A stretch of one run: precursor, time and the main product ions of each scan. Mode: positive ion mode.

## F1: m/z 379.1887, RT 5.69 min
(122.9012) 8.0
(141.0867) 8.0
(175.0123) 43.9
(193.0242) 25.8
(305.1474) 22.3
(340.7226) 11.6
(359.2478) 8.5
(363.2369) 8.9
(377.2271) 25.2
(379.1901) 100.0

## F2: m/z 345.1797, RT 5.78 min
(115.0064) 5.6
(119.0483) 8.8
(149.0575) 10.5
(157.9271) 5.9
(163.0755) 18.6
(246.1550) 6.3
(273.2600) 5.6
(300.3658) 6.0
(311.2098) 4.5
(345.1785) 100.0

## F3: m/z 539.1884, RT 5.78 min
(125.1023) 3.6
(175.1270) 3.8
(209.1607) 3.5
(288.2412) 3.5
(353.1935) 3.8
(505.3173) 6.5
(521.3227) 4.6
(537.3018) 7.4
(537.3365) 6.4
(539.1876) 100.0

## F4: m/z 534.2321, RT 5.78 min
(149.0576) 100.0
(150.0650) 8.3
(193.0844) 29.1
(227.1298) 10.5
(307.1118) 32.4
(308.1255) 14.8
(334.1990) 8.1
(351.1458) 8.9
(531.3635) 18.8
(532.3393) 16.1

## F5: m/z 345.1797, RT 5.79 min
(113.0999) 5.2
(125.0935) 3.5
(157.0835) 4.9
(224.1275) 5.1
(233.0560) 3.5
(263.0811) 4.7
(289.1197) 16.3
(318.1387) 3.8
(335.1962) 4.6
(345.1805) 100.0

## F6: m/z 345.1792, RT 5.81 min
(157.1158) 7.7
(177.1129) 6.5
(273.2524) 6.0
(289.1186) 12.5
(306.1928) 9.7
(315.2226) 6.9
(323.1724) 6.5
(323.6975) 6.2
(327.2021) 11.0
(345.1815) 100.0

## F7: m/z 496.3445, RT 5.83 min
(104.1040) 6.0
(124.9988) 8.1
(184.0724) 37.5
(201.1668) 3.6
(209.1236) 3.4
(401.1647) 3.4
(478.3296) 6.4
(493.2899) 4.3
(493.3260) 7.2
(496.3396) 100.0

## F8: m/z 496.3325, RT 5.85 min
(104.1091) 21.7
(184.0719) 39.5
(204.0772) 3.9
(225.1445) 4.0
(258.1093) 3.8
(313.2782) 4.7
(423.2853) 3.9
(493.2040) 4.2
(493.3134) 9.5
(496.3389) 100.0

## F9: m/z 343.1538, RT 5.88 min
(105.0321) 25.1
(106.0320) 1.3
(162.8045) 1.2
(163.0746) 100.0
(164.0783) 10.0
(165.0767) 1.0
(327.2007) 1.1

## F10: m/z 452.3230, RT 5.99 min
(89.0581) 47.3
(145.1191) 62.1
(155.0687) 50.6
(163.1309) 64.7
(217.1071) 49.4
(255.1585) 24.6
(317.1941) 100.0
(435.2988) 60.2
(450.2588) 29.8
(452.3188) 39.6

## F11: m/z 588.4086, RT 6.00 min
(133.0795) 12.6
(137.0430) 10.9
(245.1388) 11.6
(321.2524) 12.6
(507.4214) 12.6
(569.4244) 16.5
(570.4353) 13.6
(585.3403) 13.3
(586.4610) 55.6
(588.4101) 100.0

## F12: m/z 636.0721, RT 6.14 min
(89.0577) 71.3
(121.0641) 22.9
(133.0843) 84.5
(177.1106) 100.0
(199.1241) 23.3
(247.2086) 34.1
(291.2302) 32.5
(337.2039) 29.4
(630.4048) 35.6
(636.0720) 37.7

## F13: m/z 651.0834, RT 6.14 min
(85.0994) 16.0
(89.0572) 30.4
(133.0837) 33.4
(177.1102) 26.6
(247.2020) 13.4
(291.2300) 17.5
(353.1811) 18.4
(643.4130) 13.1
(649.0990) 16.5
(649.4499) 100.0

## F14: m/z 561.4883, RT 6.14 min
(85.1005) 7.0
(87.0421) 4.1
(89.0585) 10.5
(121.0634) 5.1
(133.0849) 17.8
(177.1112) 9.0
(221.1385) 4.3
(419.3914) 3.8
(559.3793) 6.4
(561.4883) 100.0

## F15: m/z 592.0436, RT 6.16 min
(85.0993) 24.2
(87.0424) 22.1
(89.0577) 70.6
(102.0680) 17.6
(121.0643) 23.2
(133.0846) 100.0
(177.1092) 66.1
(221.1394) 21.2
(247.2057) 29.1
(592.0407) 23.9

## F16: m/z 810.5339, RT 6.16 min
(89.0575) 34.8
(121.0619) 14.5
(133.0854) 45.5
(175.0969) 10.0
(177.1114) 15.9
(247.2039) 25.9
(291.2310) 15.3
(292.2390) 9.0
(803.0345) 16.9
(810.5343) 100.0

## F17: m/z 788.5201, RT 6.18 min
(87.0412) 10.4
(89.0581) 28.7
(121.0636) 10.9
(133.0848) 24.3
(177.1120) 22.5
(247.2030) 17.3
(291.2301) 10.5
(780.0060) 16.6
(780.5109) 14.7
(788.5218) 100.0

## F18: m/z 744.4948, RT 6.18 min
(87.0418) 15.2
(89.0581) 54.3
(133.0849) 39.8
(177.1134) 24.7
(247.2036) 23.0
(291.2322) 22.2
(735.9833) 19.4
(736.4858) 19.4
(736.9758) 13.7
(744.4953) 100.0

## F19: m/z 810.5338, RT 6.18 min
(89.0581) 28.5
(121.0629) 9.5
(133.0848) 26.5
(177.1129) 15.9
(247.2032) 20.6
(291.2327) 11.4
(802.0200) 10.6
(802.5211) 10.7
(803.0276) 9.8
(810.5350) 100.0

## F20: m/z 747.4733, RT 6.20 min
(89.0578) 42.7
(133.0849) 51.7
(177.1116) 28.2
(221.1375) 14.9
(247.2055) 27.4
(735.9734) 15.8
(744.4967) 69.7
(744.9978) 100.0
(745.4983) 38.8
(747.4733) 81.9

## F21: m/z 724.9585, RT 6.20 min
(89.0580) 26.4
(133.0846) 32.2
(177.1119) 21.0
(247.2043) 13.8
(713.9678) 17.4
(714.4717) 17.3
(716.4457) 13.8
(722.4792) 91.4
(722.9850) 78.8
(724.9583) 100.0

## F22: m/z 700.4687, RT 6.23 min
(87.0417) 7.1
(89.0578) 39.9
(133.0844) 39.7
(177.1101) 23.4
(247.2054) 19.0
(291.2307) 13.0
(691.9557) 28.2
(692.4570) 12.8
(694.4317) 12.2
(700.4688) 100.0

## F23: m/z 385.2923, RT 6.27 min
(82.0522) 0.7
(202.1707) 0.5
(275.1482) 0.5
(281.1335) 1.4
(299.6731) 0.6
(383.1621) 0.8
(383.2037) 17.4
(383.2822) 1.6
(383.3360) 0.7
(385.2918) 100.0

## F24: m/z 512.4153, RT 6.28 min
(89.0579) 22.0
(99.1186) 4.4
(133.0843) 28.5
(177.1120) 16.3
(221.1388) 4.6
(327.1989) 14.6
(495.3893) 100.0
(496.3920) 20.8
(497.3959) 8.6
(512.4144) 80.4

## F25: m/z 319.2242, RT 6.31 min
(85.0968) 5.3
(89.0584) 11.8
(99.1154) 7.6
(107.0653) 4.1
(133.0840) 9.7
(151.0970) 15.5
(152.1051) 4.2
(246.0669) 3.8
(317.2116) 6.3
(319.2239) 100.0

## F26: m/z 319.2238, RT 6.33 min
(85.0999) 10.1
(89.0570) 11.8
(113.1264) 4.0
(151.0933) 6.8
(249.8426) 3.7
(279.1722) 3.0
(285.1707) 2.9
(293.2386) 3.4
(317.2049) 5.6
(319.2209) 100.0

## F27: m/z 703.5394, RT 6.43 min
(85.0993) 19.8
(89.0584) 37.9
(99.1154) 8.1
(133.0856) 61.1
(177.1123) 32.9
(221.1375) 8.7
(685.5079) 47.3
(686.5148) 18.1
(700.5249) 8.1
(703.5377) 100.0

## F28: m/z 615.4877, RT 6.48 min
(85.0997) 14.0
(89.0585) 45.7
(133.0853) 50.5
(177.1109) 22.7
(265.1661) 7.3
(319.2242) 19.0
(415.2515) 7.0
(597.4584) 67.6
(598.4600) 25.1
(615.4875) 100.0

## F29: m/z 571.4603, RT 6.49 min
(85.0998) 9.4
(89.0585) 39.6
(133.0849) 59.4
(134.0916) 4.8
(177.1112) 15.7
(221.1384) 7.5
(371.2274) 15.7
(553.4310) 100.0
(554.4340) 24.8
(571.4617) 73.2

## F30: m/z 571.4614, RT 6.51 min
(85.0996) 10.6
(89.0583) 41.5
(117.0899) 5.5
(133.0845) 51.0
(134.0882) 5.6
(177.1104) 21.3
(371.2249) 13.3
(553.4318) 100.0
(554.4357) 31.8
(571.4618) 75.7

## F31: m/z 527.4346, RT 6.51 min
(85.0997) 9.5
(89.0589) 27.1
(133.0852) 29.1
(177.1097) 14.0
(221.1354) 5.8
(315.2905) 5.3
(327.1994) 16.0
(509.4039) 100.0
(510.4071) 29.3
(527.4338) 38.2

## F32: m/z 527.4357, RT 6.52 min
(85.0993) 10.6
(89.0583) 28.1
(133.0845) 33.8
(177.1106) 14.2
(221.1390) 5.4
(315.2902) 7.0
(327.2001) 16.6
(509.4055) 100.0
(510.4068) 26.2
(527.4342) 33.1

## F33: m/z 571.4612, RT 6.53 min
(85.0999) 7.1
(89.0584) 29.5
(133.0845) 31.1
(177.1101) 16.4
(315.2886) 6.0
(371.2269) 15.6
(553.4315) 100.0
(554.4344) 33.6
(555.4332) 6.2
(571.4613) 78.4

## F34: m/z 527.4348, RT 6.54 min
(85.0997) 8.2
(89.0583) 22.1
(133.0847) 25.6
(177.1121) 14.0
(221.1387) 5.4
(327.1992) 15.6
(509.4045) 100.0
(510.4079) 26.9
(511.4097) 6.3
(527.4337) 30.7

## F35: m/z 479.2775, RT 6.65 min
(89.0577) 21.6
(133.0841) 29.0
(136.9993) 18.9
(177.1119) 9.1
(219.0054) 21.0
(283.1737) 24.0
(349.1419) 8.4
(405.2031) 8.8
(465.3773) 100.0
(479.2733) 12.8

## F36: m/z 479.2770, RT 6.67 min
(89.0585) 31.8
(133.0858) 19.6
(136.9987) 8.6
(177.1101) 8.9
(219.0053) 25.3
(283.1744) 33.8
(349.1387) 8.7
(405.2037) 8.7
(465.3787) 100.0
(479.2737) 10.1

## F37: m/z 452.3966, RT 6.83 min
(85.0989) 13.5
(89.0579) 18.6
(99.0294) 8.9
(133.0858) 39.3
(207.1744) 10.2
(229.1570) 15.3
(239.1473) 35.9
(435.3656) 100.0
(436.3718) 20.5
(452.3955) 25.3

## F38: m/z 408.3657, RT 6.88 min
(85.0998) 10.8
(89.0588) 19.5
(107.0682) 8.7
(133.0922) 6.6
(163.1033) 5.7
(195.1221) 36.0
(380.3612) 6.0
(391.3417) 100.0
(392.3419) 13.8
(393.3456) 7.8

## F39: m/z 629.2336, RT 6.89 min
(89.0564) 12.7
(133.0838) 19.2
(145.0987) 7.0
(401.3636) 8.4
(413.3866) 6.2
(447.3733) 6.5
(593.9360) 6.7
(611.4717) 19.4
(612.4754) 14.7
(629.2382) 100.0

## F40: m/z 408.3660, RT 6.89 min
(84.0465) 7.0
(85.1032) 16.3
(89.0559) 6.6
(125.1279) 6.3
(133.0839) 19.8
(137.1274) 6.4
(195.1236) 35.8
(391.3421) 100.0
(392.3456) 25.4
(402.8232) 6.1

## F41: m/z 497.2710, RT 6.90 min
(85.1014) 9.3
(89.0578) 8.4
(133.0846) 25.7
(177.1103) 12.9
(283.1752) 20.6
(285.2748) 6.7
(479.3942) 93.8
(480.3955) 32.8
(481.3906) 5.6
(497.2714) 100.0

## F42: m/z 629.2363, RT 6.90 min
(89.0560) 15.4
(133.0856) 12.9
(177.1096) 16.1
(230.1407) 8.5
(261.1099) 18.6
(302.7955) 8.9
(409.1224) 30.0
(507.1997) 12.0
(611.4726) 24.1
(629.2338) 100.0

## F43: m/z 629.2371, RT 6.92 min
(89.0578) 10.6
(133.0843) 23.5
(149.0586) 11.0
(163.0717) 10.3
(261.1098) 16.1
(317.1722) 8.6
(409.1303) 11.5
(446.3670) 9.1
(611.4811) 19.6
(629.2379) 100.0

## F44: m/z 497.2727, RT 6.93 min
(89.0582) 6.9
(133.0841) 8.1
(177.1110) 15.6
(283.1752) 23.3
(479.3971) 60.7
(480.3940) 25.2
(481.3989) 5.9
(494.3184) 5.3
(495.3303) 7.2
(497.2738) 100.0

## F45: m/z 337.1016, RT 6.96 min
(169.0994) 5.3
(171.0850) 6.0
(192.9787) 5.5
(269.1302) 6.6
(278.9401) 6.4
(291.1176) 5.5
(335.1666) 14.8
(335.2494) 15.5
(335.2982) 6.2
(337.1049) 100.0

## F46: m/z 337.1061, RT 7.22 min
(137.0960) 22.4
(141.1646) 19.2
(196.9739) 23.2
(214.8652) 16.0
(274.1404) 20.0
(279.1907) 16.8
(312.6707) 39.2
(317.1899) 18.4
(335.2456) 100.0
(335.2973) 18.4

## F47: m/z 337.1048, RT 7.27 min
(111.1140) 6.4
(153.1638) 7.3
(165.1662) 7.0
(215.0862) 7.5
(234.8544) 7.0
(255.1419) 6.7
(308.3091) 10.6
(327.9162) 5.6
(333.2007) 8.7
(337.1068) 100.0

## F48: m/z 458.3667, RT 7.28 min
(158.1108) 20.3
(161.1336) 20.8
(188.1483) 22.2
(271.1532) 19.8
(403.3351) 20.8
(421.3462) 49.1
(422.3514) 49.5
(439.3581) 100.0
(455.3568) 93.9
(456.3431) 67.5

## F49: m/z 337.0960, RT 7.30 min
(119.0816) 100.0
(121.1001) 73.5
(148.0845) 61.8
(167.1100) 88.2
(179.0652) 64.7
(218.8663) 79.4
(235.2041) 70.6
(272.1149) 67.6
(276.0326) 82.4
(335.3074) 79.4

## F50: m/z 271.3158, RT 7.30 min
(85.0978) 23.7
(98.0932) 17.6
(116.1044) 16.8
(147.1164) 22.1
(158.1537) 20.6
(271.3180) 100.0

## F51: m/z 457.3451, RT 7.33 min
(121.0967) 5.9
(137.0957) 5.9
(165.1271) 8.4
(271.1545) 5.7
(414.3882) 7.8
(421.3366) 7.4
(439.2699) 6.7
(439.3592) 12.1
(455.3517) 23.5
(457.3492) 100.0

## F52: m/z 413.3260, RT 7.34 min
(119.0825) 6.9
(122.0045) 5.4
(177.0497) 6.1
(193.1227) 5.3
(273.1896) 5.9
(365.8708) 5.1
(395.3113) 5.8
(395.3722) 7.7
(411.3122) 13.2
(413.3221) 100.0

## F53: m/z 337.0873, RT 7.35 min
(115.0718) 72.7
(151.0708) 84.8
(171.1185) 51.5
(187.0569) 60.6
(189.0768) 66.6
(227.9038) 87.9
(281.2454) 63.6
(321.2227) 100.0
(335.1868) 48.5

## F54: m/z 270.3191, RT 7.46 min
(85.0257) 36.4
(85.0996) 100.0
(95.0843) 26.2
(97.0663) 36.4
(167.1066) 38.6
(175.1474) 33.0
(178.0839) 36.4
(211.2087) 25.0
(253.1102) 29.5

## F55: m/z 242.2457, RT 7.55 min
(84.8657) 100.0
(85.0987) 78.8
(134.0778) 97.0
(227.8991) 69.7

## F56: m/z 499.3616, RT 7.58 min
(85.0984) 9.2
(145.0875) 8.4
(191.1776) 10.4
(225.1266) 7.7
(464.7912) 13.4
(481.3276) 9.2
(483.3668) 8.4
(497.3386) 12.1
(497.3835) 14.1
(499.3663) 100.0

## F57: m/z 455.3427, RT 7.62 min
(84.0441) 40.0
(98.9854) 30.5
(169.1200) 30.5
(231.1383) 28.6
(244.1775) 29.5
(247.1746) 30.5
(339.3200) 33.3
(413.1991) 29.5
(452.3071) 32.4
(453.3346) 100.0

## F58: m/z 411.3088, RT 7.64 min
(93.0681) 6.9
(95.0516) 11.2
(157.0993) 8.6
(191.1029) 8.6
(217.1831) 7.9
(255.1629) 9.5
(263.1425) 8.2
(287.1172) 8.2
(409.2899) 18.4
(411.3090) 100.0

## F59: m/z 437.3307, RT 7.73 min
(85.0613) 8.6
(85.0975) 11.1
(98.9834) 100.0
(179.0986) 8.9
(191.1093) 8.3
(219.2090) 15.7
(243.1726) 8.6
(267.1759) 12.6
(392.7428) 12.3
(417.3453) 12.9

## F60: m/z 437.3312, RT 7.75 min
(98.9834) 100.0
(109.9698) 6.8
(145.0469) 5.4
(200.1536) 6.3
(239.0115) 7.8
(261.1782) 6.3
(299.2041) 5.4
(311.2731) 12.9
(341.2428) 6.1
(435.3488) 5.7

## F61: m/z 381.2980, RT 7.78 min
(134.0926) 6.8
(184.1643) 5.2
(324.1391) 5.9
(338.3407) 20.5
(364.3583) 5.7
(365.3474) 5.5
(366.3311) 8.4
(379.2527) 8.6
(379.2900) 9.3
(381.2940) 100.0

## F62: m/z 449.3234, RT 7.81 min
(125.0532) 15.6
(212.1031) 8.6
(267.1100) 8.9
(308.9082) 10.2
(319.2596) 8.9
(362.2512) 10.5
(413.3512) 14.4
(446.6850) 10.5
(447.3197) 11.5
(449.3234) 100.0

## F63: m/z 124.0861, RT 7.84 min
(123.0901) 12.8
(124.0519) 5.8
(124.0854) 100.0
(124.1083) 8.3

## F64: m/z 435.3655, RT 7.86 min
(98.9813) 100.0
(116.9919) 8.8
(135.1035) 9.1
(172.9897) 8.8
(173.1336) 10.4
(217.1893) 9.1
(246.9912) 10.1
(363.3362) 11.1
(387.3546) 14.0
(417.3603) 10.7

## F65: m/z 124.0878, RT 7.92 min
(83.0632) 4.2
(124.0857) 100.0

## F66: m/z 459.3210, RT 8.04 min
(87.0395) 5.2
(133.0985) 4.5
(167.0994) 4.7
(225.0361) 4.7
(289.2665) 4.7
(366.7163) 6.0
(387.2791) 6.2
(389.2907) 4.7
(448.9252) 7.8
(459.3244) 100.0

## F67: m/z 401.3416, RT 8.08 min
(81.0683) 13.6
(149.1027) 8.9
(253.1909) 8.5
(291.2701) 13.6
(355.3296) 8.2
(383.2953) 8.9
(383.3275) 16.1
(399.2370) 15.2
(399.3896) 9.5
(401.3455) 100.0

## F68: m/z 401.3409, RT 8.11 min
(123.1157) 9.0
(135.1144) 8.8
(152.1479) 9.3
(175.1484) 10.2
(291.2683) 11.6
(340.3658) 7.8
(341.2844) 8.8
(365.3167) 14.5
(399.2650) 14.3
(401.3461) 100.0

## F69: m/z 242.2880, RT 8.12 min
(85.1030) 100.0
(99.1161) 28.6
(126.9693) 22.6
(158.1559) 28.6

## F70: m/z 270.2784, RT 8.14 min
(83.0835) 5.3
(84.9270) 6.1
(85.0983) 6.5
(183.1065) 4.7
(254.2450) 3.7
(270.2824) 100.0

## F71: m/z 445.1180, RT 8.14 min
(157.0994) 9.8
(166.9725) 9.5
(225.0428) 22.8
(273.2503) 10.4
(359.0272) 16.4
(399.2319) 12.1
(429.0925) 21.6
(442.3767) 100.0
(443.3549) 11.8
(443.3875) 18.4

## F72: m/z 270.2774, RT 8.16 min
(83.0803) 7.9
(226.1031) 4.7
(226.1434) 4.3
(248.7178) 5.7
(270.2765) 100.0

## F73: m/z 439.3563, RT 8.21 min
(137.1296) 7.3
(149.0949) 5.4
(163.1050) 5.2
(176.1142) 6.3
(234.1668) 5.7
(285.1999) 5.1
(311.2418) 5.4
(437.2783) 8.8
(437.3407) 8.8
(439.3601) 100.0

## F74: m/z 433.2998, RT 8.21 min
(98.9837) 100.0
(116.9920) 15.6
(119.0833) 5.9
(149.1305) 6.7
(180.9800) 15.2
(184.1138) 6.3
(213.0088) 11.3
(255.2076) 6.5
(264.8507) 6.5
(433.2936) 18.2

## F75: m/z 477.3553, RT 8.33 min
(98.9809) 18.5
(133.0901) 19.5
(149.1231) 6.9
(186.1270) 9.6
(233.2486) 6.9
(289.1620) 9.2
(421.2179) 7.6
(475.1922) 7.9
(475.2864) 6.9
(477.3509) 100.0

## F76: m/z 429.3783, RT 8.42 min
(83.0851) 10.1
(109.1000) 100.0
(110.1015) 13.3
(164.0778) 9.8
(197.0203) 9.8
(229.0070) 9.8
(393.3787) 19.3
(394.3743) 15.3
(411.3732) 10.4
(427.2967) 36.3

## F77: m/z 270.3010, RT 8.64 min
(81.0725) 100.0
(109.0996) 92.9
(147.1039) 57.2
(207.9523) 71.4
(211.2036) 85.7
(268.0942) 75.0

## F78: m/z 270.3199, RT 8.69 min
(81.0685) 100.0
(139.0725) 80.0
(195.1306) 88.6
(199.1412) 91.5
(203.0282) 80.0
(207.2070) 65.7
(217.1076) 48.6
(227.2562) 60.0

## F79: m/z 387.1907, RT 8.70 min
(111.1150) 6.1
(188.9074) 6.1
(225.0497) 14.3
(339.3479) 19.9
(343.7146) 6.1
(368.1832) 5.6
(385.2558) 13.5
(385.2895) 20.9
(385.3254) 5.4
(387.1957) 100.0

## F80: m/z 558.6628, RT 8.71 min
(117.0816) 85.4
(131.0843) 92.7
(221.1413) 73.2
(232.1201) 100.0
(333.1637) 82.9
(376.2164) 80.5
(523.3342) 61.0
(555.3776) 68.3
(556.4156) 63.4
(556.4788) 65.9

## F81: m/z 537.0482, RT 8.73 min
(81.0307) 20.3
(87.0434) 21.7
(99.0791) 15.6
(117.0925) 16.8
(175.1325) 32.8
(186.1209) 14.5
(281.2916) 14.2
(282.2774) 100.0
(283.2816) 18.8
(447.2995) 12.8

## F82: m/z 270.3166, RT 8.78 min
(81.0694) 86.1
(85.0995) 83.3
(98.0651) 47.2
(113.0943) 86.1
(122.1505) 47.2
(141.0957) 52.8
(171.0502) 91.6
(209.1946) 100.0
(242.0941) 63.9

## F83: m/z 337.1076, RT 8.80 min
(107.0838) 10.6
(111.1144) 10.2
(121.1015) 15.0
(163.1442) 13.0
(188.1098) 14.0
(191.1796) 9.9
(212.1942) 11.3
(301.2129) 12.3
(321.3138) 11.3
(337.1026) 100.0

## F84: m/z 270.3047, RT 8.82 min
(109.1445) 100.0
(129.0905) 70.6
(157.0498) 61.8
(184.1109) 97.1
(228.2174) 70.6
(254.0600) 67.7

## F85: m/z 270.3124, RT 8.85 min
(99.1151) 10.8
(148.0909) 6.9
(252.1661) 7.8
(267.1407) 3.5
(270.3143) 100.0

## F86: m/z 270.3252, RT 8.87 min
(85.1002) 81.5
(109.0976) 77.8
(135.0028) 100.0
(149.1019) 88.9
(194.1652) 66.7
(201.1999) 92.6
(251.2304) 63.0

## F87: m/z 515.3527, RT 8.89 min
(98.9851) 11.5
(124.0838) 8.4
(144.8923) 8.1
(233.0531) 14.1
(274.2769) 8.8
(331.2093) 13.8
(368.9459) 12.5
(512.5061) 19.9
(513.4941) 11.1
(515.3549) 100.0

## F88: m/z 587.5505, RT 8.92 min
(87.0376) 4.6
(145.0821) 4.7
(165.0942) 6.4
(175.1311) 5.5
(284.8158) 4.6
(345.2246) 4.7
(567.5407) 4.7
(585.3962) 5.3
(585.9168) 5.2
(587.5421) 100.0

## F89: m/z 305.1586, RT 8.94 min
(89.0572) 11.7
(113.0558) 9.4
(200.1767) 10.7
(244.1331) 7.4
(261.1484) 13.8
(280.8433) 8.1
(303.1324) 8.4
(303.1802) 8.7
(303.3023) 7.4
(305.1609) 100.0

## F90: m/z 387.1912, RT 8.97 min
(123.0792) 26.2
(133.0855) 27.5
(223.0611) 26.2
(224.0615) 25.0
(317.1382) 36.2
(320.1487) 40.0
(340.3474) 28.8
(341.1888) 45.0
(385.2209) 56.2
(385.2583) 100.0

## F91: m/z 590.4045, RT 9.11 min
(108.0862) 8.6
(117.0884) 7.4
(247.8254) 9.5
(310.3072) 14.1
(571.5189) 8.1
(587.5480) 100.0
(588.3886) 6.6
(588.5500) 54.9
(588.9001) 8.6
(590.4031) 32.8

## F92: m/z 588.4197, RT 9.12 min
(261.1061) 58.2
(389.2518) 72.8
(400.2599) 58.2
(413.2699) 56.4
(445.2765) 72.8
(505.3409) 69.1
(531.2681) 63.6
(558.0220) 100.0
(585.4379) 94.6
(586.4145) 69.1

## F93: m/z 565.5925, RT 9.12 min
(281.2963) 13.7
(282.2797) 100.0
(283.2829) 20.0
(284.2903) 4.7
(299.3076) 20.5
(309.3268) 14.6
(310.3095) 76.3
(311.3127) 21.0
(312.3185) 3.2
(327.3371) 18.6

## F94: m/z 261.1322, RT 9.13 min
(149.0599) 5.1
(192.8772) 4.9
(217.8782) 5.8
(261.1290) 100.0

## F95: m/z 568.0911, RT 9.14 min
(281.2947) 18.7
(282.2792) 100.0
(283.2806) 21.7
(299.3038) 20.6
(309.3246) 13.5
(310.3116) 94.0
(311.3115) 16.2
(327.3372) 21.8
(565.5679) 79.8
(566.5720) 47.9

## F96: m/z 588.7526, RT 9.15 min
(117.0889) 64.9
(267.1793) 67.0
(274.1837) 33.0
(309.9223) 36.1
(310.3095) 100.0
(313.1948) 45.4
(331.7292) 47.4
(381.3902) 35.0
(407.9986) 35.0
(475.1703) 34.0

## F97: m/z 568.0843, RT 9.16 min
(281.2963) 13.2
(282.2786) 60.4
(283.2823) 15.1
(299.3051) 23.3
(309.3276) 10.9
(310.3096) 64.2
(311.3131) 16.7
(327.3356) 13.4
(565.5671) 100.0
(566.5728) 40.2

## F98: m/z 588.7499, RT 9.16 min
(165.0927) 59.0
(185.1141) 100.0
(234.1806) 55.7
(269.0418) 75.4
(310.3038) 62.3
(353.2470) 54.1
(371.2440) 57.4
(407.3042) 54.1
(585.3656) 52.4
(586.0433) 67.2

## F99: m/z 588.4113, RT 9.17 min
(99.0807) 43.3
(175.1317) 44.4
(233.1780) 62.2
(247.8319) 100.0
(326.1204) 41.1
(446.9344) 44.4
(533.9308) 53.3
(545.5624) 42.2
(585.4982) 56.7
(586.0538) 97.7

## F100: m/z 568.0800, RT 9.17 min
(281.2931) 15.7
(282.2779) 100.0
(283.2821) 19.3
(299.3075) 11.7
(309.3246) 17.3
(310.3103) 87.7
(311.3140) 29.3
(327.3380) 21.8
(565.5661) 84.2
(566.5690) 46.3

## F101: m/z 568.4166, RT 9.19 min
(281.2942) 9.2
(282.2765) 70.5
(283.2822) 13.9
(299.3047) 16.5
(309.3265) 9.6
(310.3101) 65.8
(311.3141) 14.0
(327.3358) 14.9
(565.5681) 100.0
(566.5711) 46.9

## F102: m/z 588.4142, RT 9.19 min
(115.0729) 96.5
(117.0908) 82.4
(137.1034) 100.0
(186.1256) 66.7
(190.9082) 70.1
(291.2162) 78.9
(363.9309) 77.2
(459.3603) 73.7
(571.5150) 63.2
(586.0433) 77.2

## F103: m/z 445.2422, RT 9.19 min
(107.9661) 11.0
(122.0646) 7.1
(298.9934) 8.2
(399.2271) 13.6
(400.2701) 7.9
(425.0963) 8.8
(429.3222) 8.2
(443.2505) 12.5
(443.3007) 29.7
(445.2441) 100.0

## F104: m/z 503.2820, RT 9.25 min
(125.0923) 8.9
(168.0410) 10.0
(329.3139) 12.5
(343.7981) 8.9
(357.0424) 9.4
(421.2345) 8.9
(457.2675) 17.2
(478.3188) 7.8
(501.3317) 22.2
(503.2849) 100.0

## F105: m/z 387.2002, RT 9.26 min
(143.0668) 7.0
(184.8850) 5.7
(221.1414) 6.2
(299.1435) 6.5
(322.3095) 6.2
(341.1905) 19.2
(374.3917) 7.6
(385.2214) 7.6
(385.2569) 17.3
(387.1975) 100.0

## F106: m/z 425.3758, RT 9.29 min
(149.1312) 16.3
(161.1299) 14.8
(205.1910) 17.5
(219.2110) 32.1
(221.1925) 21.2
(271.2388) 23.3
(285.2540) 20.2
(329.2821) 24.5
(407.3704) 38.7
(425.3743) 100.0

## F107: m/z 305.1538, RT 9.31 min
(245.1045) 10.3
(265.0337) 9.1
(275.1353) 5.8
(303.1363) 4.9
(303.3033) 4.9
(305.1549) 100.0

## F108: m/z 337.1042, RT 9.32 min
(97.1042) 9.9
(111.0858) 9.2
(139.1089) 9.9
(181.1550) 11.2
(255.1277) 10.2
(291.2624) 8.5
(319.1499) 7.5
(321.3127) 5.8
(335.1732) 12.6
(337.1000) 100.0

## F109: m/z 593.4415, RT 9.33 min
(115.0739) 33.0
(117.0886) 100.0
(137.1078) 35.4
(175.1331) 79.6
(195.1545) 29.7
(195.8037) 38.7
(233.1737) 38.7
(236.2372) 56.7
(310.3147) 53.8
(576.5677) 67.6

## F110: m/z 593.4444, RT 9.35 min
(99.0785) 43.4
(108.0850) 38.8
(117.0880) 35.2
(137.1054) 49.3
(186.1258) 58.2
(195.8019) 26.6
(215.1481) 49.3
(236.2354) 39.8
(264.2662) 29.9
(576.5771) 100.0

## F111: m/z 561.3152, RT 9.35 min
(177.0743) 9.7
(281.2929) 9.7
(282.2768) 39.2
(299.3015) 9.3
(309.3263) 13.5
(310.3107) 62.6
(327.3312) 10.2
(559.3828) 68.2
(559.5135) 34.8
(561.3201) 100.0

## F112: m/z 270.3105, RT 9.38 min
(79.0522) 25.7
(85.0996) 100.0
(86.1029) 23.8
(99.1123) 23.8
(127.1464) 30.7
(140.1839) 36.6
(141.0920) 24.7
(149.1327) 33.7
(214.1906) 26.7
(250.1871) 23.8

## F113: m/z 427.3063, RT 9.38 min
(171.0589) 6.0
(190.1632) 7.7
(205.0652) 6.5
(259.2291) 6.7
(341.1837) 7.7
(377.2786) 6.2
(398.1603) 7.9
(408.3829) 7.7
(425.3759) 10.5
(427.3031) 100.0

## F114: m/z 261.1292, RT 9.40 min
(122.0566) 6.4
(244.1112) 7.7
(259.2930) 10.2
(261.1302) 100.0

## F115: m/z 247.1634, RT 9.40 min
(83.0597) 12.9
(109.0725) 5.6
(124.0857) 100.0
(129.0715) 7.9
(148.0864) 14.0
(165.1105) 10.7
(247.1633) 6.3

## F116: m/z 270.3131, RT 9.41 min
(85.0948) 1.9
(101.0689) 1.1
(164.1484) 1.1
(172.9461) 2.3
(227.2588) 1.2
(235.2348) 1.2
(270.3147) 100.0

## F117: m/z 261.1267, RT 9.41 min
(84.0477) 5.3
(203.1580) 6.6
(206.1122) 6.9
(231.0262) 6.9
(261.1281) 100.0

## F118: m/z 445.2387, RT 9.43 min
(191.1777) 6.8
(341.1846) 7.0
(359.0312) 11.2
(399.2340) 23.1
(401.2213) 4.7
(429.3176) 7.7
(442.4218) 5.6
(442.7301) 4.7
(443.3332) 68.0
(445.2357) 100.0

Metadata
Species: Homo sapiens
Mass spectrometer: maXis
Study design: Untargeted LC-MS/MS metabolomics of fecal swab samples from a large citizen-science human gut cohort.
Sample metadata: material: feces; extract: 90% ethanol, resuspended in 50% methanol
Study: AmericanGut3K dataset
Keywords: Fecal
